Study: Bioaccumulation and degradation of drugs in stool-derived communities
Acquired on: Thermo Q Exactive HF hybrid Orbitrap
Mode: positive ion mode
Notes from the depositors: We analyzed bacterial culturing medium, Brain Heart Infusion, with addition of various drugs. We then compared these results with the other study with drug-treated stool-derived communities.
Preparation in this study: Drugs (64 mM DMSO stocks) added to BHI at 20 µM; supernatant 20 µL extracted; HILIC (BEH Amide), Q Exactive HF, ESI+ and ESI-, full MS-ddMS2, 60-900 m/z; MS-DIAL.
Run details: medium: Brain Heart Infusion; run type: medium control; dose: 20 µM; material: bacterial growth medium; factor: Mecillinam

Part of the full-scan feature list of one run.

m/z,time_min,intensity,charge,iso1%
327.083,0.47,4.3e5,-,-
279.027,0.47,3.9e5,-,-
97.048,0.47,3.6e5,-,-
255.077,0.48,2.4e6,-,-
317.207,0.48,7.0e5,-,-
239.011,0.48,6.4e5,-,-
64.016,0.48,4.9e5,-,-
228.196,0.48,3.5e5,-,-
197.173,0.49,2.5e6,-,-
315.191,0.49,1.1e6,-,-
228.123,0.49,8.9e5,-,-
230.175,0.49,6.2e5,-,-
354.239,0.49,1.1e6,-,-
327.191,0.49,8.6e5,-,-
442.984,0.49,6.4e5,-,-
121.966,0.49,3.6e5,-,-
301.176,0.50,1.5e6,-,-
216.159,0.50,8.1e5,-,-
342.931,0.50,6.3e5,-,-
407.946,0.50,5.6e5,-,-
301.905,0.50,5.0e5,-,-
155.974,0.51,2.2e6,-,-
111.020,0.51,1.4e6,-,-
303.043,0.51,1.1e6,-,-
340.223,0.51,9.6e5,-,-
297.053,0.51,9.4e5,-,-
206.129,0.51,9.3e5,-,-
214.107,0.51,8.0e5,-,-
214.144,0.51,5.9e5,-,-
173.985,0.51,5.8e5,-,-
156.066,0.51,5.1e5,-,-
338.342,0.51,4.7e5,-,-
680.480,0.51,4.5e5,-,-
303.191,0.51,4.5e5,-,-
86.097,0.51,4.2e6,-,-
164.071,0.51,2.8e6,1,11
185.129,0.51,2.2e6,1,13
215.085,0.51,1.3e6,-,-
264.160,0.51,6.4e5,-,-
74.061,0.51,4.4e5,-,-
207.124,0.51,4.4e5,-,-
112.018,0.52,6.4e5,-,-
309.087,0.53,4.5e6,1,18
155.082,0.53,2.3e6,-,-
121.076,0.53,1.9e6,-,-
271.202,0.53,1.9e6,1,15
89.507,0.53,1.3e6,-,-
109.023,0.53,8.0e5,-,-
291.170,0.53,7.8e5,-,-
267.134,0.53,6.7e5,-,-
212.128,0.53,5.8e5,-,-
99.014,0.53,5.6e5,-,-
289.176,0.53,4.5e5,-,-
444.216,0.53,4.1e5,-,-
99.513,0.53,3.8e5,-,-
412.244,0.53,3.7e5,-,-
257.186,0.53,4.1e6,1,17
356.254,0.53,3.6e6,1,17
144.102,0.53,2.2e6,-,-
326.080,0.53,2.2e6,-,-
188.128,0.53,2.1e6,-,-
236.128,0.53,2.0e6,1,14
285.144,0.53,2.0e6,-,-
112.076,0.53,1.8e6,-,-
231.116,0.53,1.7e6,-,-
116.071,0.53,1.6e6,-,-
275.139,0.53,1.5e6,-,-
239.139,0.53,1.4e6,-,-
172.097,0.53,1.3e6,-,-
98.060,0.53,1.3e6,-,-
398.229,0.53,1.1e6,-,-
158.118,0.53,1.1e6,-,-
312.064,0.53,1.0e6,-,-
213.123,0.53,9.3e5,-,-
324.192,0.53,8.1e5,-,-
220.101,0.53,7.8e5,-,-
287.160,0.53,7.5e5,-,-
390.239,0.53,7.5e5,-,-
299.160,0.53,7.4e5,-,-
326.208,0.53,6.7e5,-,-
211.108,0.53,6.3e5,-,-
226.107,0.53,6.1e5,-,-
265.155,0.53,6.1e5,-,-
303.010,0.53,6.0e5,-,-
180.113,0.53,5.3e5,-,-
273.145,0.53,5.3e5,-,-
335.197,0.53,4.7e5,-,-
289.157,0.53,4.6e5,-,-
229.155,0.53,4.5e5,-,-
373.962,0.53,4.3e5,-,-
218.154,0.53,4.2e5,-,-
70.066,0.53,4.0e5,-,-
313.176,0.53,3.9e5,-,-
281.150,0.53,3.7e5,-,-
251.139,0.53,3.5e5,-,-
169.097,0.54,3.1e6,-,-
342.239,0.54,1.2e6,-,-
452.183,0.54,1.0e6,-,-
171.113,0.54,9.2e5,-,-
343.223,0.54,7.4e5,-,-
475.258,0.54,7.2e5,-,-
279.170,0.54,6.1e5,-,-
410.229,0.54,5.5e5,-,-
305.186,0.54,4.7e5,-,-
344.036,0.54,4.2e5,-,-
384.213,0.55,4.4e6,-,-
152.034,0.55,2.0e6,-,-
169.061,0.55,1.9e6,-,-
230.139,0.55,1.4e6,-,-
227.011,0.55,1.4e6,-,-
243.170,0.55,1.2e6,-,-
402.075,0.55,1.1e6,-,-
116.082,0.55,6.6e5,-,-
321.181,0.55,4.9e5,-,-
245.149,0.55,4.8e5,-,-
223.108,0.55,4.6e5,-,-
238.107,0.55,4.4e5,-,-
224.092,0.55,3.9e5,-,-
128.514,0.55,4.6e6,-,-
117.006,0.55,4.4e6,-,-
167.082,0.55,1.8e6,-,-
301.212,0.55,1.7e6,-,-
199.144,0.55,1.5e6,-,-
241.027,0.55,1.2e6,-,-
232.064,0.55,9.6e5,-,-
198.113,0.55,8.8e5,-,-
233.988,0.55,8.6e5,-,-
308.134,0.55,6.4e5,-,-
398.265,0.55,5.9e5,-,-
439.291,0.55,5.8e5,-,-
406.195,0.55,5.7e5,-,-
141.102,0.55,4.5e5,-,-
130.967,0.55,3.5e5,-,-
196.957,0.56,3.3e6,-,-
217.977,0.56,3.2e6,-,-
175.983,0.56,2.8e6,-,-
319.186,0.56,2.7e6,-,-
158.063,0.56,2.1e6,-,-
453.307,0.56,1.5e6,-,-
152.107,0.56,8.2e5,-,-
135.499,0.56,4.7e6,-,-
287.197,0.56,4.5e6,-,-
147.007,0.56,4.2e6,-,-
97.040,0.56,2.3e6,-,-
274.184,0.56,8.5e5,-,-
164.074,0.56,8.0e5,-,-
126.494,0.57,4.3e6,-,-
402.890,0.57,3.6e6,-,-
365.903,0.57,3.3e6,-,-
324.876,0.57,1.5e6,-,-
254.965,0.58,4.6e6,-,-
159.039,0.58,2.0e6,-,-
223.968,0.58,2.0e6,-,-
145.986,0.58,4.0e6,-,-
212.092,0.58,2.0e6,-,-
255.963,0.58,2.0e6,-,-
145.490,0.58,1.7e6,-,-
246.931,0.59,2.4e6,-,-
260.956,0.60,1.8e6,-,-
153.993,0.60,1.7e6,-,-
105.981,0.60,1.3e6,-,-
373.008,0.60,2.7e6,-,-
161.027,0.60,2.4e6,-,-
143.990,0.60,2.3e6,-,-
63.007,0.61,2.8e6,-,-
133.105,0.61,1.1e6,-,-
101.003,0.61,4.6e6,-,-
257.963,0.61,3.6e6,-,-
165.501,0.61,2.5e6,-,-
81.004,0.62,2.3e6,-,-
62.019,0.63,4.3e6,-,-
62.990,0.63,3.3e6,-,-
162.077,0.63,3.1e6,-,-
115.050,0.63,2.8e6,-,-
65.994,0.63,2.2e6,-,-
274.184,0.63,1.4e6,-,-
273.181,0.64,1.9e6,-,-
83.017,0.64,1.9e6,-,-
134.956,0.64,1.6e6,-,-
154.086,0.65,4.1e6,-,-
124.076,0.65,3.7e6,-,-
146.060,0.65,3.0e6,-,-
186.076,0.65,1.6e6,-,-
168.102,0.65,1.3e6,-,-
170.081,0.65,1.1e6,-,-
160.097,0.66,1.9e6,-,-
275.160,0.66,1.2e6,-,-
186.113,0.66,8.2e5,-,-
305.171,0.67,4.2e6,-,-
225.123,0.67,1.4e6,-,-
104.071,0.67,1.2e6,-,-
292.104,0.67,1.2e6,-,-
324.877,0.67,1.2e6,-,-
147.007,0.67,2.1e6,-,-
204.123,0.67,2.0e6,-,-
259.165,0.67,1.7e6,-,-
316.169,0.67,1.3e6,-,-
138.091,0.68,3.6e6,-,-
108.045,0.68,1.8e6,-,-
199.189,0.68,1.3e6,-,-
